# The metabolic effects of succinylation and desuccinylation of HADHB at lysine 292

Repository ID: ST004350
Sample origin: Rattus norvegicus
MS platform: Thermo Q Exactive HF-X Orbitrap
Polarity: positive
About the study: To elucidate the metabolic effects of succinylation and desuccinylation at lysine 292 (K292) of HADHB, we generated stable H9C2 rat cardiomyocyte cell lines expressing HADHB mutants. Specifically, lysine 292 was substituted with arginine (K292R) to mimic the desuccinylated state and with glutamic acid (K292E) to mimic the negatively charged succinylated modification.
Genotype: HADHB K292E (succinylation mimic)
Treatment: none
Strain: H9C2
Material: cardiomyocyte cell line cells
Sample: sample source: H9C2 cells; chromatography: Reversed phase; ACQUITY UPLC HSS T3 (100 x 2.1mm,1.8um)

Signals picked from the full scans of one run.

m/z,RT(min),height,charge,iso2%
777.7428,2.90,4.1e6,-,-
539.2837,2.90,4.1e6,-,-
753.9038,2.90,3.3e6,-,-
387.7298,2.90,3.3e6,-,-
619.1988,2.90,2.5e6,-,-
506.2707,2.90,2.2e6,-,-
506.5204,2.90,2.1e6,-,-
717.7051,2.90,2.0e6,3,-
316.5051,2.90,1.7e6,-,-
524.2974,2.90,1.4e6,-,-
314.2073,2.90,1.1e6,-,-
466.5946,2.90,1.0e6,-,-
431.6282,2.91,1.1e7,-,-
754.1578,2.91,5.2e6,2,-
386.2351,2.91,2.4e6,-,-
415.2678,2.91,2.2e6,-,-
407.7415,2.91,1.7e6,-,-
624.3269,2.91,1.2e6,-,-
470.2963,2.93,7.0e6,1,-
387.4789,2.93,2.8e6,-,-
354.1454,2.93,2.6e6,-,-
550.9499,2.93,2.2e6,3,-
393.5300,2.93,2.0e6,3,-
183.1019,2.93,1.8e6,-,-
539.5327,2.93,1.8e6,-,-
623.3194,2.93,1.7e6,-,-
180.0658,2.93,1.6e6,-,-
545.4805,2.93,1.2e6,-,-
201.0890,2.93,1.0e6,-,-
245.1369,2.94,4.1e6,-,-
223.1537,2.94,1.5e6,-,-
261.1304,2.94,1.3e6,-,-
138.0915,2.94,1.3e6,-,-
285.1571,2.95,9.7e6,3,-
754.4109,2.95,4.8e6,-,-
110.5224,2.95,3.4e6,-,-
435.4992,2.95,3.4e6,-,-
421.7454,2.95,3.0e6,-,-
611.3208,2.95,1.2e6,-,-
472.2763,2.95,1.1e6,-,-
